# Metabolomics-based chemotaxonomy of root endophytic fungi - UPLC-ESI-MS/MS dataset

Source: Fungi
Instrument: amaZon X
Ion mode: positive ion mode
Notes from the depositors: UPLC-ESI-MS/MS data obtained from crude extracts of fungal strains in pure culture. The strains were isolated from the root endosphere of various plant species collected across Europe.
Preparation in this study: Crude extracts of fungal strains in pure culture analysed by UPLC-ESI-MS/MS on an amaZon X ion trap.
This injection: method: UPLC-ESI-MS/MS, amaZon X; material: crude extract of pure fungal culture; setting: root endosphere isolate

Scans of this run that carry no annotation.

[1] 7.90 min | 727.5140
m/z (Th) | Intensity (%)
----- | -----
333.0749 | 15
344.9546 | 11
360.9682 | 20
489.0410 | 19
491.0326 | 19
501.0244 | 15
505.0219 | 14
507.0213 | 15
517.0145 | 12
517.9941 | 12
519.0189 | 28
520.0349 | 13
521.0536 | 26
523.0344 | 17
535.0350 | 38
535.9830 | 12
539.0121 | 31
540.9771 | 17
550.9818 | 66
552.0037 | 28
552.9985 | 67
553.9760 | 16
566.9506 | 16
568.9872 | 51
569.9822 | 16
653.0161 | 17
663.0052 | 23
681.0163 | 44
681.9794 | 21
690.9933 | 42
691.9944 | 25
693.0149 | 13
699.0333 | 25
709.0247 | 100
710.0321 | 51
711.0286 | 19

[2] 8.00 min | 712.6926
m/z (Th) | Intensity (%)
----- | -----
319.0947 | 14
320.0213 | 4
331.0154 | 5
344.9825 | 13
347.0491 | 33
348.0291 | 9
363.0193 | 35
475.0463 | 7
503.0313 | 56
504.0424 | 22
504.9806 | 6
519.0398 | 13
520.0342 | 7
525.0642 | 6
534.9628 | 8
537.0198 | 51
538.0505 | 35
538.9984 | 11
552.9945 | 12
554.0008 | 7
554.9707 | 5
647.0142 | 6
665.0480 | 44
665.9856 | 18
667.0176 | 9
668.0394 | 5
674.9948 | 28
676.0927 | 13
677.0970 | 7
683.0312 | 34
684.0674 | 18
685.0638 | 8
693.0439 | 100
694.0060 | 49
695.0100 | 30
695.9996 | 7

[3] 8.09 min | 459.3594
m/z (Th) | Intensity (%)
----- | -----
147.0256 | 4
163.0458 | 5
174.9276 | 5
208.0141 | 4
221.0440 | 4
223.1152 | 11
225.1213 | 3
234.0998 | 6
236.0068 | 12
239.0878 | 15
249.0324 | 15
250.1160 | 8
251.0776 | 100
252.0838 | 30
262.3055 | 4
265.0337 | 4
267.0854 | 52
268.0692 | 16
293.0137 | 12
320.8620 | 7
321.0920 | 8
339.0735 | 5
348.0457 | 4
364.0481 | 4
367.1099 | 5
395.0871 | 25
396.0693 | 7
398.1303 | 5
403.0649 | 4
413.1301 | 31
414.1084 | 9
415.1726 | 4
423.1024 | 33
424.0189 | 5
441.0974 | 44
442.0970 | 17

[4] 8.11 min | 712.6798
m/z (Th) | Intensity (%)
----- | -----
331.0306 | 6
345.0592 | 8
346.9990 | 16
362.9895 | 9
364.1127 | 6
401.2164 | 8
491.0104 | 4
503.0156 | 10
503.9821 | 9
505.0518 | 4
519.0083 | 18
520.0035 | 6
520.9886 | 6
525.0522 | 8
535.0065 | 24
536.0413 | 9
536.9818 | 27
537.9991 | 9
550.9631 | 4
553.0430 | 14
553.9612 | 4
646.9437 | 5
665.0391 | 13
666.0568 | 6
675.0249 | 14
675.9172 | 5
676.9398 | 5
683.1187 | 14
684.0505 | 10
684.9827 | 4
692.1518 | 7
692.3533 | 8
693.0370 | 100
694.0258 | 40
694.9769 | 37
696.1437 | 8

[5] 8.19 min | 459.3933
m/z (Th) | Intensity (%)
----- | -----
147.1107 | 4
163.1030 | 4
208.0734 | 5
209.1091 | 5
221.0685 | 4
223.1293 | 11
224.1125 | 5
225.1248 | 7
233.1490 | 4
234.1093 | 4
239.0650 | 16
249.0789 | 12
250.0996 | 5
251.1063 | 100
252.1291 | 25
265.0568 | 4
267.0679 | 55
268.0578 | 11
279.0815 | 7
281.0285 | 3
293.0231 | 7
313.1825 | 11
321.0007 | 14
338.9946 | 9
367.0468 | 4
380.1559 | 4
395.0871 | 25
396.0670 | 11
399.1121 | 3
405.0759 | 8
413.1364 | 24
414.1401 | 7
423.0825 | 34
424.0401 | 9
441.0604 | 45
442.0367 | 10

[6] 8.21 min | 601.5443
m/z (Th) | Intensity (%)
----- | -----
198.2446 | 3
257.0594 | 10
274.0896 | 18
275.0806 | 42
276.1321 | 7
280.0356 | 3
282.2592 | 4
292.1267 | 45
293.1197 | 7
298.1237 | 4
310.1752 | 15
311.1917 | 6
316.1166 | 7
328.1411 | 13
397.1753 | 15
398.1487 | 5
415.1574 | 3
454.1859 | 4
466.2295 | 3
467.2694 | 3
468.2651 | 12
469.2433 | 3
478.3021 | 5
496.2494 | 24
497.2378 | 6
514.2855 | 10
553.2847 | 4
556.2915 | 4
557.2858 | 11
565.2239 | 4
566.1498 | 3
573.2903 | 15
574.3070 | 4
583.2544 | 100
584.1932 | 93
585.2095 | 28

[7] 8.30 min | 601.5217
m/z (Th) | Intensity (%)
----- | -----
229.0289 | 3
257.0775 | 4
268.1521 | 3
274.1028 | 22
275.0846 | 46
276.0280 | 5
280.0654 | 6
282.2155 | 7
292.0852 | 49
293.0247 | 5
310.1697 | 23
311.2225 | 8
316.0025 | 6
328.1733 | 15
369.1532 | 5
397.1832 | 10
398.1925 | 7
415.1797 | 3
468.2655 | 13
469.2514 | 4
470.2390 | 3
472.1520 | 3
496.2570 | 19
497.2266 | 9
514.1221 | 14
537.1328 | 3
557.2085 | 6
557.3627 | 4
559.3006 | 3
566.2115 | 5
573.1915 | 16
574.2022 | 5
583.2463 | 100
584.2300 | 94
585.2042 | 27
586.1779 | 12

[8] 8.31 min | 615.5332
m/z (Th) | Intensity (%)
----- | -----
198.2107 | 3
282.1208 | 3
288.0344 | 9
289.0215 | 3
306.0629 | 11
397.1741 | 6
436.2314 | 3
454.1815 | 4
466.1492 | 4
466.3267 | 2
467.1995 | 4
498.2001 | 3
571.2419 | 28
572.2971 | 11
597.1907 | 100
598.1924 | 27
599.2203 | 6

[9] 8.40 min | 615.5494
m/z (Th) | Intensity (%)
----- | -----
198.1922 | 3
268.0739 | 2
269.0676 | 3
282.2073 | 2
288.0738 | 11
289.0781 | 4
306.0222 | 8
310.2064 | 4
393.1324 | 2
397.2480 | 5
454.2525 | 5
466.2373 | 3
498.1138 | 2
569.1757 | 2
571.2368 | 22
572.2654 | 13
578.9825 | 3
587.2283 | 4
597.2206 | 100
598.2104 | 27
599.1248 | 5

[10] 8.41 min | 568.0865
m/z (Th) | Intensity (%)
----- | -----
335.1818 | 11
360.2291 | 10
377.1993 | 100
378.2183 | 25
379.1412 | 3
503.1309 | 3
513.1267 | 12
531.0841 | 84
532.0897 | 34
533.0511 | 5
537.9116 | 2
549.0876 | 90
549.8701 | 5
550.1367 | 24
551.1190 | 9

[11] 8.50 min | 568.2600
m/z (Th) | Intensity (%)
----- | -----
335.2580 | 12
360.2185 | 5
377.2218 | 56
378.2208 | 11
379.2827 | 2
513.0975 | 5
514.0587 | 2
531.1202 | 74
532.0780 | 25
533.0402 | 5
549.0873 | 100
550.0900 | 39
551.1036 | 8
552.1074 | 4

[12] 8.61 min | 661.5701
m/z (Th) | Intensity (%)
----- | -----
199.0674 | 3
209.2351 | 4
219.0469 | 3
264.1913 | 13
265.1677 | 3
288.1029 | 3
292.2256 | 12
293.2008 | 3
310.2028 | 38
311.2399 | 6
330.0583 | 2
338.2159 | 45
339.1941 | 10
356.1693 | 6
425.2601 | 10
426.2697 | 2
443.2575 | 16
444.2770 | 3
498.2057 | 3
556.2390 | 32
557.2340 | 14
558.2316 | 3
625.2565 | 22
626.2106 | 12
641.2985 | 5
642.2761 | 2
643.2365 | 100
644.2145 | 25
645.1699 | 2

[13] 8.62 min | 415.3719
m/z (Th) | Intensity (%)
----- | -----
115.0673 | 2
119.1182 | 100
120.1391 | 16
127.0066 | 6
133.1036 | 12
134.0659 | 3
145.0571 | 2
150.9488 | 4
247.0227 | 8
251.0706 | 4
259.0928 | 4
277.0391 | 11
278.0963 | 6
279.0776 | 4
294.7409 | 3
295.0480 | 29
341.2620 | 3
396.3328 | 5
397.1501 | 16

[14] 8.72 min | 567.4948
m/z (Th) | Intensity (%)
----- | -----
513.1403 | 6
514.0889 | 2
531.0994 | 74
532.0964 | 26
533.0851 | 8
549.0845 | 100
550.0507 | 28
551.0760 | 5

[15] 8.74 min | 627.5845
m/z (Th) | Intensity (%)
----- | -----
207.2188 | 4
224.1254 | 5
257.1226 | 6
274.1364 | 28
275.0796 | 51
276.1010 | 7
292.1132 | 40
293.1277 | 9
308.1831 | 4
316.0823 | 8
336.1865 | 19
337.1296 | 5
354.2120 | 10
405.2190 | 5
423.2372 | 14
424.2503 | 4
441.1679 | 4
480.2690 | 4
492.2751 | 3
494.2761 | 14
495.2778 | 7
522.2325 | 25
523.2442 | 4
540.1361 | 9
564.3480 | 4
579.1986 | 4
581.2809 | 3
582.2805 | 7
583.3024 | 7
584.2310 | 4
591.1998 | 3
599.2469 | 14
600.2998 | 5
609.2681 | 100
610.2273 | 90
611.2346 | 28

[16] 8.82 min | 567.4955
m/z (Th) | Intensity (%)
----- | -----
257.0169 | 2
513.0988 | 7
531.1088 | 81
532.0702 | 25
533.0703 | 7
549.0681 | 100
550.0514 | 34
551.0508 | 6

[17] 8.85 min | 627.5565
m/z (Th) | Intensity (%)
----- | -----
185.0979 | 7
209.2260 | 6
226.2440 | 4
272.1071 | 8
273.1070 | 9
274.0848 | 3
275.0950 | 3
290.0717 | 14
292.1598 | 4
296.1286 | 2
310.1937 | 6
314.0611 | 2
337.2718 | 3
338.2300 | 23
339.1974 | 5
356.2450 | 7
357.1806 | 2
425.2399 | 6
441.2217 | 4
443.2766 | 2
469.2351 | 4
478.2993 | 2
481.2538 | 5
494.2892 | 2
498.2511 | 2
522.2697 | 11
523.3097 | 6
540.3174 | 2
582.2831 | 23
583.2715 | 11
584.2653 | 5
599.2389 | 4
609.3174 | 19
610.2301 | 100
611.2157 | 32
612.2687 | 5

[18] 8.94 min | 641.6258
m/z (Th) | Intensity (%)
----- | -----
224.1558 | 3
225.1411 | 5
226.1284 | 3
242.0084 | 5
256.0700 | 3
269.0042 | 4
286.0597 | 13
287.0211 | 5
288.0226 | 15
289.1268 | 5
306.0034 | 8
310.2899 | 7
338.1805 | 15
356.3867 | 3
369.9731 | 3
384.2273 | 6
388.0230 | 3
405.2613 | 4
415.0736 | 8
423.2412 | 2
425.2705 | 3
480.1229 | 6
492.2465 | 4
515.0878 | 7
536.2386 | 3
537.2296 | 3
578.2032 | 2
595.2926 | 4
596.2129 | 5
597.2714 | 31
598.2953 | 13
599.2783 | 3
613.2107 | 10
623.2356 | 100
624.1911 | 40
625.2265 | 13

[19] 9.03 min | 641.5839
m/z (Th) | Intensity (%)
----- | -----
199.0107 | 8
209.1497 | 16
210.2079 | 7
259.0506 | 8
264.2332 | 11
286.0430 | 80
287.0448 | 45
288.0054 | 9
292.2134 | 14
304.0990 | 23
310.1949 | 32
311.2338 | 11
338.1863 | 90
339.2187 | 15
342.0952 | 8
356.2154 | 57
370.0526 | 49
371.0901 | 9
384.2453 | 100
385.2121 | 17
397.2076 | 7
397.9653 | 7
413.4010 | 9
415.0913 | 31
416.0873 | 11
425.2603 | 23
595.1339 | 23
595.3635 | 14
596.1792 | 39
597.2362 | 28
598.3320 | 7
613.2217 | 44
614.2944 | 14
623.1746 | 79
624.1863 | 46
625.2635 | 12

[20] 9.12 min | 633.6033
m/z (Th) | Intensity (%)
----- | -----
174.0625 | 3
209.1937 | 2
261.0733 | 4
278.1462 | 5
279.0746 | 8
292.2128 | 2
296.0622 | 3
310.2427 | 11
338.2379 | 21
339.2153 | 5
356.1869 | 3
425.2709 | 5
443.2397 | 4
498.2043 | 2
505.1814 | 3
522.2221 | 2
528.2673 | 8
529.2928 | 3
540.2379 | 25
541.1836 | 5
570.2852 | 3
598.2354 | 28
599.2369 | 7
615.2898 | 100
616.2088 | 41
617.2682 | 6

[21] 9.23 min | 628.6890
m/z (Th) | Intensity (%)
----- | -----
209.2384 | 4
226.2115 | 6
257.0958 | 10
274.0925 | 19
275.0754 | 53
276.0340 | 8
292.1085 | 42
297.9937 | 4
310.2150 | 10
316.0832 | 7
338.1979 | 29
339.2039 | 6
356.2276 | 13
425.2927 | 15
443.2342 | 4
482.2607 | 4
494.2523 | 6
496.3070 | 12
497.2803 | 4
506.2556 | 4
524.2950 | 28
525.2048 | 8
542.2169 | 12
565.3498 | 4
581.2601 | 4
582.2590 | 5
583.3049 | 5
585.3555 | 10
586.2764 | 5
594.3203 | 4
601.2751 | 19
602.3257 | 7
610.2820 | 26
611.2806 | 100
612.2382 | 99
613.2321 | 23

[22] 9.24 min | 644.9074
m/z (Th) | Intensity (%)
----- | -----
226.1515 | 3
269.1275 | 2
288.0833 | 14
289.0443 | 3
290.1060 | 5
306.0670 | 10
308.0860 | 3
331.1108 | 3
332.0417 | 2
338.2273 | 9
339.2123 | 3
356.1834 | 3
398.9764 | 2
425.2124 | 9
426.2039 | 3
443.2936 | 3
464.2021 | 2
482.2806 | 3
494.3002 | 7
526.2241 | 2
538.1609 | 3
540.1816 | 3
597.8658 | 2
598.2616 | 5
599.2917 | 23
600.2700 | 9
601.2778 | 2
609.2697 | 3
615.3289 | 5
616.2453 | 2
625.2393 | 100
626.2227 | 39
627.2510 | 76
628.1533 | 14
628.3422 | 3

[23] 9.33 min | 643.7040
m/z (Th) | Intensity (%)
----- | -----
209.2253 | 2
226.2475 | 3
270.0802 | 3
288.0587 | 15
289.0649 | 2
306.0178 | 10
307.1391 | 2
338.1677 | 4
425.1845 | 4
464.2943 | 2
482.2895 | 2
483.2584 | 2
494.2670 | 5
495.2648 | 3
598.1995 | 2
599.3058 | 26
600.2435 | 9
615.2426 | 5
625.2349 | 100
626.2307 | 36
627.1915 | 6

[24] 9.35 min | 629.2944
m/z (Th) | Intensity (%)
----- | -----
209.2182 | 10
226.1357 | 4
247.1170 | 4
257.1146 | 7
272.2333 | 4
274.0264 | 10
275.0540 | 40
276.1133 | 6
292.0983 | 42
293.0582 | 4
310.2427 | 9
338.1940 | 23
339.1667 | 4
356.2014 | 16
385.0206 | 4
407.1737 | 4
425.2509 | 7
426.2005 | 6
443.2223 | 7
482.2156 | 4
496.3134 | 11
497.3301 | 6
506.1738 | 4
524.2356 | 28
525.3369 | 4
542.2714 | 7
583.2590 | 6
585.2278 | 13
593.2821 | 4
594.1982 | 4
601.2615 | 30
602.4058 | 9
611.2729 | 100
612.2562 | 90
613.2239 | 24
614.2621 | 5

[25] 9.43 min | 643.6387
m/z (Th) | Intensity (%)
----- | -----
226.1757 | 3
288.0747 | 14
289.0705 | 3
306.0332 | 10
338.2740 | 4
356.2371 | 2
425.2006 | 3
482.2313 | 6
483.2847 | 2
494.3017 | 8
598.3062 | 3
599.3021 | 28
600.3157 | 10
625.2513 | 100
626.2227 | 33
627.2052 | 4

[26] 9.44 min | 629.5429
m/z (Th) | Intensity (%)
----- | -----
226.2340 | 6
257.0809 | 8
274.0591 | 21
275.0692 | 40
276.0649 | 7
290.0729 | 3
292.0896 | 42
293.1340 | 8
310.2490 | 5
316.0400 | 4
338.2384 | 16
339.1994 | 8
356.2092 | 12
407.2377 | 4
425.2249 | 14
426.2051 | 4
443.2563 | 3
482.2878 | 3
484.2747 | 4
496.3224 | 12
497.2611 | 4
524.2563 | 28
525.2457 | 7
542.2319 | 13
566.3627 | 4
581.2032 | 4
583.3003 | 5
585.2740 | 7
586.3375 | 3
601.2834 | 17
602.1448 | 4
610.2859 | 18
611.2626 | 100
612.2380 | 81
613.2700 | 25
614.2463 | 4

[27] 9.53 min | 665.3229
m/z (Th) | Intensity (%)
----- | -----
197.0466 | 4
328.1339 | 8
332.2158 | 4
335.0347 | 6
360.2090 | 13
361.2406 | 5
437.2644 | 6
443.2127 | 13
444.2097 | 3
461.1730 | 4
491.2368 | 2
504.2441 | 9
516.2947 | 26
517.2736 | 9
532.2748 | 2
534.2376 | 100
535.2739 | 27
536.2349 | 5
548.1725 | 3
550.1381 | 2
560.2445 | 10
561.2014 | 3
603.2498 | 2
621.2875 | 19
622.2527 | 6
629.2937 | 9
630.2780 | 5
637.2822 | 5
643.2663 | 5
647.1926 | 8
648.2319 | 3
653.2095 | 4
654.1595 | 3

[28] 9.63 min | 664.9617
m/z (Th) | Intensity (%)
----- | -----
310.0467 | 3
328.0657 | 9
329.0424 | 3
332.1879 | 5
334.9646 | 5
360.1407 | 10
361.2264 | 3
371.2112 | 4
417.3344 | 4
437.2117 | 11
443.1691 | 9
461.1935 | 5
462.1114 | 3
486.2939 | 6
504.2189 | 10
516.2234 | 35
517.4004 | 3
521.1781 | 3
534.2473 | 100
535.2375 | 24
536.1833 | 3
548.2394 | 4
551.4252 | 4
560.1969 | 6
561.1758 | 3
565.1160 | 3
572.3031 | 3
583.2314 | 3
621.2153 | 5
622.1572 | 3
630.4016 | 3
637.1545 | 3
645.3113 | 3
646.2282 | 55
647.2140 | 9
648.2682 | 5

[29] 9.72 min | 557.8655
m/z (Th) | Intensity (%)
----- | -----
177.0528 | 14
194.8102 | 16
211.0022 | 17
212.9907 | 17
235.1349 | 14
257.0236 | 18
260.9572 | 25
273.2286 | 15
293.1508 | 14
315.1468 | 14
323.1783 | 16
355.2723 | 20
358.2941 | 15
377.3678 | 26
381.4281 | 20
383.3836 | 19
388.2407 | 16
403.3463 | 14
413.2122 | 14
414.1527 | 14
423.2950 | 14
437.3551 | 17
439.3037 | 16
441.3126 | 28
451.3620 | 19
467.1795 | 22
487.5195 | 18
503.5735 | 16
504.3626 | 21
521.5321 | 100
522.3371 | 19
538.3660 | 19
539.4009 | 46
540.3335 | 73
541.1781 | 16
541.4946 | 21

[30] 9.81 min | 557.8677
m/z (Th) | Intensity (%)
----- | -----
154.0737 | 6
229.1089 | 38
230.1220 | 6
243.1887 | 14
245.9659 | 5
261.1843 | 9
262.3298 | 4
278.1104 | 5
279.1909 | 100
280.2127 | 6
299.2662 | 5
319.1262 | 6
363.3033 | 5
367.2034 | 5
385.2932 | 6
395.2720 | 10
396.3484 | 5
403.3711 | 39
404.3059 | 8
409.3312 | 7
431.1664 | 6
444.4268 | 5
446.2180 | 5
483.3793 | 15
484.4203 | 7
487.3819 | 6
503.4232 | 10
504.3334 | 6
511.4099 | 5
521.4221 | 67
522.4319 | 24
523.3114 | 8
538.3320 | 9
539.3889 | 64
540.3665 | 62
541.3588 | 37

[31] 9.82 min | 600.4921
m/z (Th) | Intensity (%)
----- | -----
172.0305 | 6
175.0230 | 37
209.2163 | 5
216.9465 | 10
227.0306 | 11
246.0446 | 8
259.2305 | 7
263.0543 | 100
264.1078 | 10
303.1812 | 12
310.2679 | 18
332.1144 | 7
338.2121 | 82
339.1899 | 10
356.0945 | 6
397.0531 | 5
398.2143 | 7
426.1884 | 26
427.2107 | 7
428.1818 | 6
455.1992 | 25
456.2273 | 11
483.1663 | 37
484.2135 | 12
495.3182 | 6
512.2751 | 20
513.2538 | 12
564.2764 | 24
565.2856 | 22
566.3138 | 9
571.2782 | 8
582.2671 | 77
583.1465 | 29
583.3503 | 11
584.2720 | 8
584.4578 | 5

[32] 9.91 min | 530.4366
m/z (Th) | Intensity (%)
----- | -----
156.0110 | 2
157.0800 | 7
158.0078 | 8
175.0867 | 58
176.0211 | 8
226.2120 | 5
328.1406 | 13
338.1517 | 3
355.7542 | 4
356.1887 | 100
357.2265 | 16
512.2534 | 9
513.0322 | 4
514.2494 | 2

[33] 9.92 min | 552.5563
m/z (Th) | Intensity (%)
----- | -----
197.0613 | 20
208.0202 | 4
286.9909 | 4
303.3337 | 2
309.1160 | 4
310.0841 | 2
326.0839 | 8
336.0565 | 4
350.2527 | 10
361.3699 | 2
363.9716 | 8
371.2093 | 2
378.2220 | 100
379.1896 | 26
380.2035 | 8
382.0915 | 27
383.1831 | 3
404.9595 | 3
421.3535 | 2
439.7976 | 7
440.0111 | 11
452.0277 | 6
467.1469 | 4
469.3968 | 4
471.1155 | 3
503.9690 | 4
505.0593 | 4
506.4956 | 3
511.8654 | 3
515.4282 | 6
517.3835 | 2
531.0220 | 4
533.1154 | 5
534.3048 | 6
535.2686 | 4
535.9279 | 2

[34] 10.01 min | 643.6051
m/z (Th) | Intensity (%)
----- | -----
226.1973 | 3
269.1364 | 3
274.0144 | 3
275.1256 | 7
276.0412 | 2
288.0792 | 11
289.0517 | 2
292.1207 | 8
306.0493 | 7
307.0911 | 2
324.2057 | 4
338.1735 | 6
352.2357 | 3
356.2428 | 3
370.1959 | 3
425.2120 | 6
482.1910 | 4
494.2476 | 5
495.3294 | 3
498.2524 | 5
510.3181 | 3
538.3201 | 4
556.2352 | 4
596.2124 | 3
598.2427 | 4
599.2989 | 25
600.2668 | 5
612.5366 | 2
615.3063 | 6
624.5193 | 3
625.2675 | 100
626.2589 | 40
627.2000 | 11

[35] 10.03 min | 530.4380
m/z (Th) | Intensity (%)
----- | -----
157.0717 | 7
158.0596 | 9
175.0553 | 40
176.0560 | 4
186.0781 | 3
209.1559 | 2
226.2793 | 5
310.2573 | 2
328.1127 | 3
338.1979 | 4
356.2049 | 100
357.2803 | 14
384.3896 | 3
392.6781 | 2
481.1780 | 2
500.8985 | 2
502.2926 | 2
509.1276 | 3
510.3423 | 2
511.2270 | 4
512.2908 | 10
513.4279 | 2
514.3861 | 3
519.7731 | 2

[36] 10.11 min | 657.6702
m/z (Th) | Intensity (%)
----- | -----
283.1067 | 3
288.0528 | 11
289.0150 | 2
306.0750 | 10
352.2194 | 3
439.2518 | 3
496.2894 | 3
526.2806 | 3
596.1962 | 3
611.2311 | 2
612.2270 | 4
613.3105 | 27
614.2759 | 8
615.2094 | 3
629.0359 | 2
629.2344 | 3
630.2565 | 2
639.2759 | 100
640.2611 | 35
641.2422 | 5
642.1644 | 6

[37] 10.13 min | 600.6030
m/z (Th) | Intensity (%)
----- | -----
172.1258 | 2
175.1005 | 14
176.0735 | 3
245.0457 | 2
246.0312 | 3
263.0526 | 10
264.0855 | 5
310.2548 | 13
311.2261 | 4
338.2357 | 7
339.2072 | 3
398.1117 | 5
399.0805 | 2
412.3109 | 9
426.1550 | 28
427.0480 | 3
427.2343 | 5
430.4269 | 2
433.1469 | 3
455.2043 | 5
456.2402 | 6
483.1921 | 5
484.2218 | 3
494.2447 | 3
512.2103 | 4
563.1072 | 2
564.2196 | 6
565.3143 | 4
571.2693 | 3
581.0040 | 4
581.3546 | 3
582.2985 | 100
583.3638 | 46
584.3500 | 23
585.4244 | 5
589.9909 | 2

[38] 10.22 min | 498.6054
m/z (Th) | Intensity (%)
----- | -----
236.1471 | 12
478.3643 | 3
479.3755 | 8
480.3384 | 100
481.3098 | 36
482.3636 | 7

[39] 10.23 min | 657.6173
m/z (Th) | Intensity (%)
----- | -----
283.1277 | 5
288.0612 | 9
292.2188 | 2
306.0410 | 12
324.2466 | 6
338.2654 | 6
352.1459 | 4
370.1611 | 3
439.2427 | 2
496.2805 | 3
508.2268 | 3
509.2532 | 3
552.1783 | 2
552.4496 | 2
568.1676 | 5
596.2759 | 4
610.2357 | 3
611.2455 | 7
612.2571 | 5
613.2839 | 25
614.2953 | 11
623.2998 | 4
624.3646 | 3
628.2131 | 4
629.2636 | 11
630.2883 | 4
638.2695 | 7
639.2777 | 100
640.2704 | 42
641.3633 | 9
642.2383 | 15

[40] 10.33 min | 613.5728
m/z (Th) | Intensity (%)
----- | -----
209.1505 | 11
226.1841 | 19
258.0634 | 6
259.0818 | 90
260.0795 | 13
264.1890 | 6
276.1077 | 100
277.1136 | 13
280.0855 | 10
298.0754 | 13
310.2234 | 12
316.0478 | 12
328.2243 | 5
334.1075 | 14
338.2118 | 48
339.2045 | 9
356.2085 | 52
357.1774 | 9
369.1364 | 8
387.1180 | 9
409.2550 | 35
425.2180 | 7
496.2794 | 52
497.2364 | 17
506.1912 | 8
524.2520 | 63
525.2419 | 11
542.1584 | 66
543.1719 | 14
568.2117 | 11
569.3149 | 19
585.2980 | 48
586.2879 | 9
594.2340 | 7
595.2330 | 28
596.2611 | 17
